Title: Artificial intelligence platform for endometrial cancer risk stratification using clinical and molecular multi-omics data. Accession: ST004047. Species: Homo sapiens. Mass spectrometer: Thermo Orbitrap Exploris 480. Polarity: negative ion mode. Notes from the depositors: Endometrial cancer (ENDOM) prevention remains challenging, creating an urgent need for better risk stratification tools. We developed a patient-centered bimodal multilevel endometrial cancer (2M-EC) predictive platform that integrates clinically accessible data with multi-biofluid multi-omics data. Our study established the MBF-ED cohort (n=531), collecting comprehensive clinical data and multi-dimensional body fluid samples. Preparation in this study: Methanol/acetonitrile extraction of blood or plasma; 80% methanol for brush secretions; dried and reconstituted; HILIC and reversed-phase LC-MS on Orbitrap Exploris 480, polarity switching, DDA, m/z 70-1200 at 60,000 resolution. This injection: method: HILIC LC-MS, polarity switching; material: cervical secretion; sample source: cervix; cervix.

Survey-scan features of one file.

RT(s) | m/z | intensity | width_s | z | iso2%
178 | 267.074 | 5.1e5 | 9 | - | -
178 | 220.009 | 3.9e5 | 4 | - | -
178 | 359.150 | 3.6e5 | 3 | - | -
178 | 659.513 | 3.3e5 | 10 | - | -
178 | 465.304 | 2.1e5 | 18 | - | -
178 | 342.000 | 2.1e5 | 29 | - | -
178 | 170.004 | 2.0e5 | 5 | - | -
178 | 282.146 | 1.9e5 | 22 | - | -
178 | 258.171 | 1.8e5 | 5 | - | -
178 | 199.091 | 1.4e5 | 11 | - | -
179 | 87.009 | 1.8e6 | 14 | - | -
179 | 165.019 | 1.5e6 | 17 | - | -
179 | 135.036 | 1.1e6 | 5 | - | -
179 | 273.029 | 7.1e5 | 8 | - | -
179 | 274.928 | 7.1e5 | 9 | - | -
179 | 284.775 | 6.3e5 | 17 | - | -
179 | 256.045 | 5.8e5 | 13 | - | -
179 | 135.044 | 5.6e5 | 11 | - | -
179 | 114.934 | 4.9e5 | 42 | - | -
179 | 208.964 | 4.1e5 | 10 | - | -
179 | 113.049 | 3.9e5 | 9 | - | -
179 | 154.037 | 2.6e5 | 46 | - | -
179 | 193.993 | 2.4e5 | 10 | - | -
179 | 288.769 | 2.1e5 | 11 | - | -
179 | 312.095 | 1.5e5 | 5 | - | -
179 | 295.112 | 1.5e5 | 4 | - | -
179 | 167.046 | 1.4e5 | 12 | - | -
179 | 137.036 | 1.8e6 | 9 | 1 | -
179 | 119.947 | 1.3e6 | 25 | - | -
179 | 80.917 | 1.1e6 | 44 | - | -
179 | 896.587 | 8.7e5 | 19 | 1 | -
179 | 471.243 | 7.1e5 | 15 | - | -
179 | 93.046 | 7.0e5 | 7 | - | -
179 | 268.801 | 7.0e5 | 17 | - | -
179 | 615.315 | 5.2e5 | 6 | 1 | 35
179 | 288.905 | 4.6e5 | 9 | - | -
179 | 335.223 | 4.6e5 | 12 | - | -
179 | 309.026 | 4.6e5 | 9 | - | -
179 | 198.992 | 4.0e5 | 23 | - | -
179 | 617.201 | 3.8e5 | 14 | - | -
179 | 99.009 | 3.6e5 | 17 | - | -
179 | 107.036 | 3.3e5 | 11 | - | -
179 | 518.362 | 3.2e5 | 9 | - | -
179 | 321.095 | 3.2e5 | 5 | - | -
179 | 208.845 | 2.9e5 | 13 | - | -
179 | 312.949 | 2.9e5 | 12 | - | -
179 | 329.085 | 2.8e5 | 7 | - | -
179 | 290.902 | 2.8e5 | 11 | - | -
179 | 758.536 | 2.8e5 | 5 | - | -
179 | 336.994 | 2.7e5 | 16 | - | -
179 | 899.588 | 2.6e5 | 18 | - | -
179 | 247.045 | 2.4e5 | 7 | - | -
179 | 121.051 | 2.2e5 | 7 | - | -
179 | 118.918 | 2.2e5 | 5 | - | -
179 | 201.008 | 2.0e5 | 5 | - | -
179 | 171.041 | 1.5e5 | 23 | - | -
180 | 157.013 | 1.0e6 | 13 | - | -
180 | 321.019 | 7.0e5 | 15 | - | -
180 | 214.972 | 5.0e5 | 13 | - | -
180 | 579.339 | 4.4e5 | 6 | - | -
180 | 597.305 | 3.0e5 | 14 | - | -
180 | 278.159 | 2.3e5 | 17 | - | -
180 | 172.987 | 1.9e5 | 15 | - | -
180 | 373.972 | 1.9e5 | 10 | - | -
180 | 300.005 | 1.7e5 | 31 | - | -
180 | 230.946 | 1.6e5 | 5 | - | -
180 | 325.066 | 1.5e5 | 10 | - | -
180 | 99.045 | 1.4e5 | 13 | - | -
180 | 197.057 | 1.4e5 | 17 | - | -
181 | 237.091 | 1.1e6 | 9 | - | -
181 | 365.122 | 4.5e5 | 10 | - | -
181 | 93.035 | 2.1e5 | 10 | - | -
181 | 227.014 | 2.0e5 | 5 | - | -
181 | 313.192 | 1.7e5 | 17 | - | -
181 | 219.176 | 1.4e5 | 11 | - | -
181 | 94.981 | 1.8e6 | 41 | - | -
181 | 135.051 | 1.4e6 | 11 | - | -
181 | 455.324 | 7.0e5 | 7 | 1 | -
181 | 898.587 | 3.8e5 | 21 | - | -
181 | 97.041 | 2.7e5 | 43 | - | -
181 | 299.038 | 2.6e5 | 13 | - | -
181 | 158.021 | 2.4e5 | 8 | - | -
181 | 293.118 | 2.1e5 | 4 | - | -
181 | 556.305 | 2.1e5 | 5 | - | -
181 | 134.024 | 2.0e5 | 11 | - | -
181 | 231.081 | 1.9e5 | 9 | - | -
181 | 284.045 | 1.9e5 | 11 | - | -
181 | 250.025 | 1.8e5 | 3 | - | -
181 | 126.020 | 1.6e5 | 17 | - | -
181 | 371.157 | 1.6e5 | 15 | - | -
181 | 913.580 | 1.4e5 | 8 | - | -
181 | 237.077 | 1.3e5 | 7 | - | -
181 | 217.098 | 1.3e5 | 7 | - | -
182 | 329.191 | 1.5e6 | 6 | 1 | -
182 | 121.030 | 1.4e6 | 38 | - | -
182 | 112.015 | 1.1e6 | 40 | - | -
182 | 73.030 | 1.0e6 | 57 | - | -
182 | 434.295 | 7.5e5 | 6 | 1 | -
182 | 137.025 | 6.3e5 | 9 | - | -
182 | 296.975 | 5.3e5 | 11 | - | -
